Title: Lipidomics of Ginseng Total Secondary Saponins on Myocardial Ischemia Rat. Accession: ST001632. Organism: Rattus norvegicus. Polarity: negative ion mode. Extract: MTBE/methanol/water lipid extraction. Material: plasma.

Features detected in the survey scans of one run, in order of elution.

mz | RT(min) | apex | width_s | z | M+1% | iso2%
850.811 | 12.16 | 2.7e3 | 8 | - | - | -
851.691 | 12.16 | 2.7e3 | 6 | - | - | -
850.925 | 12.16 | 2.5e3 | 4 | 2 | 129 | -
850.245 | 12.16 | 2.5e3 | 5 | 2 | 141 | -
851.402 | 12.16 | 2.5e3 | 4 | - | - | -
851.384 | 12.16 | 2.4e3 | 4 | - | - | -
850.821 | 12.16 | 2.2e3 | 10 | 2 | 77 | -
851.378 | 12.16 | 2.2e3 | 11 | 3 | 117 | -
850.961 | 12.16 | 2.2e3 | 4 | - | - | -
850.887 | 12.16 | 2.1e3 | 6 | 3 | 90 | -
851.796 | 12.16 | 2.1e3 | 6 | - | - | -
850.913 | 12.16 | 2.1e3 | 8 | 3 | 86 | -
850.935 | 12.16 | 2.0e3 | 5 | 2 | 158 | -
850.295 | 12.16 | 1.9e3 | 6 | 1 | 63 | -
850.210 | 12.16 | 1.9e3 | 13 | - | - | -
849.769 | 12.16 | 1.8e3 | 5 | 2 | 97 | -
850.126 | 12.16 | 1.4e3 | 12 | - | - | -
850.106 | 12.16 | 1.3e3 | 5 | - | - | -
742.539 | 12.17 | 2.9e3 | 4 | - | - | -
747.798 | 12.17 | 2.6e3 | 5 | 1 | 50 | -
747.785 | 12.17 | 2.2e3 | 4 | - | - | -
747.924 | 12.17 | 1.8e3 | 6 | 2 | 130 | -
850.976 | 12.17 | 1.7e3 | 10 | - | - | -
850.229 | 12.17 | 1.5e3 | 11 | - | - | -
747.950 | 12.17 | 1.3e3 | 5 | - | - | -
851.245 | 12.17 | 1.2e3 | 4 | - | - | -
748.131 | 12.17 | 1.2e3 | 5 | 3 | 186 | -
850.139 | 12.17 | 1.2e3 | 6 | - | - | -
849.860 | 12.17 | 1.2e3 | 10 | - | - | -
738.509 | 12.19 | 6.9e3 | 4 | 1 | 33 | -
850.450 | 12.19 | 4.4e3 | 8 | 1 | 73 | -
831.528 | 12.19 | 4.0e3 | 7 | - | - | -
747.771 | 12.19 | 3.0e3 | 4 | - | - | -
747.315 | 12.19 | 2.7e3 | 5 | 2 | 102 | -
747.882 | 12.19 | 2.7e3 | 4 | - | - | -
791.595 | 12.19 | 2.6e3 | 5 | - | - | -
747.306 | 12.19 | 2.4e3 | 5 | 2 | 81 | -
747.993 | 12.19 | 2.3e3 | 4 | 2 | 114 | -
747.869 | 12.19 | 2.1e3 | 5 | - | - | -
747.840 | 12.19 | 2.0e3 | 6 | - | - | -
747.255 | 12.19 | 1.9e3 | 4 | 2 | 131 | -
747.971 | 12.19 | 1.8e3 | 5 | 2 | 133 | -
747.326 | 12.19 | 1.8e3 | 4 | 2 | 115 | -
747.269 | 12.19 | 1.7e3 | 4 | 2 | 143 | -
747.221 | 12.19 | 1.5e3 | 5 | - | - | -
838.562 | 12.21 | 3.8e3 | 6 | - | - | -
748.640 | 12.21 | 3.4e3 | 5 | - | - | -
786.578 | 12.21 | 3.0e3 | 7 | - | - | -
747.806 | 12.21 | 2.0e3 | 5 | - | - | -
746.956 | 12.21 | 1.5e3 | 5 | 3 | 206 | -
747.299 | 12.21 | 1.3e3 | 5 | - | - | -
852.004 | 12.21 | 9.9e2 | 7 | - | - | -
869.556 | 12.23 | 4.3e3 | 6 | - | - | -
791.492 | 12.23 | 2.5e3 | 16 | - | - | -
852.631 | 12.23 | 1.7e3 | 7 | - | - | -
820.572 | 12.24 | 4.4e3 | 4 | - | - | -
426.288 | 12.26 | 4.6e3 | 15 | - | - | -
910.522 | 12.28 | 4.7e3 | 5 | - | - | -
840.577 | 12.28 | 4.4e3 | 6 | - | - | -
826.308 | 12.28 | 4.1e3 | 5 | 3 | 240 | -
826.762 | 12.28 | 3.7e3 | 5 | - | - | -
826.788 | 12.28 | 3.5e3 | 9 | - | - | -
826.240 | 12.28 | 3.3e3 | 4 | 2 | 131 | -
826.779 | 12.28 | 2.8e3 | 5 | - | - | -
741.497 | 12.30 | 6.7e3 | 9 | - | - | -
827.592 | 12.30 | 6.4e3 | 4 | - | - | -
826.231 | 12.30 | 3.3e3 | 6 | 2 | 131 | -
825.938 | 12.30 | 2.3e3 | 6 | - | - | -
826.091 | 12.30 | 2.2e3 | 8 | - | - | -
826.806 | 12.30 | 2.1e3 | 5 | - | - | -
827.384 | 12.30 | 1.8e3 | 8 | - | - | -
849.613 | 12.31 | 5.2e3 | 12 | - | - | -
886.232 | 12.31 | 4.4e3 | 6 | - | - | -
885.226 | 12.31 | 4.1e3 | 6 | - | - | -
885.263 | 12.31 | 3.8e3 | 6 | 2 | 173 | -
885.966 | 12.31 | 3.4e3 | 5 | 3 | 128 | -
886.156 | 12.31 | 3.3e3 | 4 | 2 | 124 | -
885.200 | 12.31 | 2.8e3 | 5 | - | - | -
885.329 | 12.33 | 7.5e3 | 3 | 3 | 167 | -
886.418 | 12.33 | 7.2e3 | 4 | - | - | -
885.777 | 12.33 | 6.9e3 | 4 | - | - | -
885.794 | 12.33 | 6.7e3 | 4 | 2 | 65 | -
885.863 | 12.33 | 6.2e3 | 4 | - | - | -
885.898 | 12.33 | 6.1e3 | 4 | 2 | 107 | -
864.577 | 12.33 | 6.1e3 | 4 | - | - | -
885.834 | 12.33 | 5.7e3 | 4 | - | - | -
885.880 | 12.33 | 4.7e3 | 5 | - | - | -
886.245 | 12.33 | 4.5e3 | 4 | - | - | -
885.245 | 12.33 | 4.1e3 | 6 | - | - | -
834.567 | 12.33 | 4.0e3 | 10 | - | - | -
887.522 | 12.33 | 3.2e3 | 7 | - | - | -
802.190 | 12.34 | 5.1e3 | 6 | 2 | 127 | -
803.692 | 12.34 | 4.9e3 | 8 | - | - | -
802.805 | 12.34 | 3.6e3 | 5 | - | - | -
802.160 | 12.34 | 3.3e3 | 4 | - | - | -
885.171 | 12.34 | 3.3e3 | 6 | - | - | -
804.030 | 12.34 | 2.9e3 | 6 | - | - | -
801.863 | 12.34 | 2.8e3 | 6 | 3 | 162 | -
802.339 | 12.36 | 6.4e3 | 7 | 3 | 132 | -
802.248 | 12.36 | 5.9e3 | 5 | 2 | 89 | -
